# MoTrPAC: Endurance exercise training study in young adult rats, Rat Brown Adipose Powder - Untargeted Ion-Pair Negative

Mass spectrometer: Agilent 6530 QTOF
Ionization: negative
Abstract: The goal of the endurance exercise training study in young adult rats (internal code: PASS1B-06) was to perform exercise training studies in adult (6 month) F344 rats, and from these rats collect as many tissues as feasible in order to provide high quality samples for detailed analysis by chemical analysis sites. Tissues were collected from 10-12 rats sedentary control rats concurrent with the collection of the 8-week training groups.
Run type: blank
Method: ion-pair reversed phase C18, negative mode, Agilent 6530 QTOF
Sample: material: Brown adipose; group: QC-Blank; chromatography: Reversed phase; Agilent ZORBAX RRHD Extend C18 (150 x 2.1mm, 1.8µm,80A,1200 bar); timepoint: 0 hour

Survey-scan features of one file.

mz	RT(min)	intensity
61.989	3.60	1.7e3
634.936	3.60	1.6e3
233.869	3.60	1.6e3
334.977	3.61	3.8e3
710.875	3.61	2.2e3
776.915	3.61	1.7e3
478.960	3.61	1.6e3
627.875	3.61	1.6e3
605.797	3.61	1.6e3
747.865	3.61	1.5e3
564.979	3.61	1.5e3
354.947	3.61	1.5e3
370.921	3.63	2.9e3
536.919	3.63	2.6e3
238.970	3.63	2.3e3
614.917	3.63	1.8e3
695.913	3.63	1.7e3
533.952	3.63	1.6e3
465.917	3.63	1.6e3
603.810	3.63	1.6e3
368.923	3.65	4.0e3
176.988	3.65	2.7e3
230.871	3.65	2.2e3
630.876	3.65	1.9e3
175.963	3.65	1.9e3
448.917	3.65	1.8e3
729.895	3.65	1.7e3
470.883	3.65	1.7e3
665.862	3.65	1.6e3
642.933	3.65	1.6e3
556.873	3.65	1.5e3
575.951	3.66	1.8e3
774.923	3.66	1.6e3
704.902	3.66	1.5e3
652.915	3.68	1.7e3
714.891	3.68	1.5e3
263.995	3.71	2.1e3
210.928	3.71	1.6e3
331.034	3.73	3.1e3
325.114	3.73	2.5e3
249.030	3.73	2.4e3
413.037	3.73	2.3e3
424.993	3.73	2.2e3
431.009	3.73	1.9e3
267.003	3.73	1.9e3
588.892	3.73	1.5e3
102.976	3.75	2.6e3
173.044	3.75	2.2e3
116.972	3.75	1.9e3
428.001	3.75	1.5e3
283.264	3.75	1.5e3
134.895	3.76	3.7e3
103.921	3.78	2.0e3
655.968	3.78	1.7e3
578.923	3.78	1.5e3
606.968	3.78	1.5e3
629.876	3.80	1.7e3
556.877	3.81	2.1e3
507.866	3.81	2.0e3
690.912	3.81	1.6e3
289.992	3.83	1.9e3
513.942	3.83	1.7e3
540.970	3.85	1.9e3
647.891	3.85	1.8e3
572.834	3.85	1.6e3
367.915	3.86	3.4e3
532.924	3.86	2.6e3
654.885	3.86	1.7e3
536.911	3.86	1.7e3
496.926	3.86	1.7e3
432.946	3.86	1.6e3
626.874	3.86	1.6e3
747.867	3.86	1.5e3
567.880	3.86	1.5e3
695.916	3.86	1.5e3
705.878	3.88	2.1e3
614.922	3.88	2.0e3
371.889	3.88	1.9e3
414.929	3.88	1.7e3
594.941	3.88	1.6e3
589.857	3.88	1.6e3
634.909	3.88	1.6e3
465.865	3.88	1.5e3
436.948	3.90	2.6e3
571.912	3.90	2.1e3
665.858	3.90	2.1e3
514.953	3.90	1.8e3
587.002	3.90	1.8e3
492.830	3.90	1.7e3
657.944	3.90	1.6e3
580.928	3.90	1.6e3
485.894	3.90	1.5e3
525.899	3.91	2.6e3
590.846	3.91	1.8e3
575.945	3.91	1.6e3
696.922	3.91	1.6e3
571.856	3.91	1.6e3
785.841	3.91	1.5e3
210.924	3.93	2.2e3
729.901	3.93	1.9e3
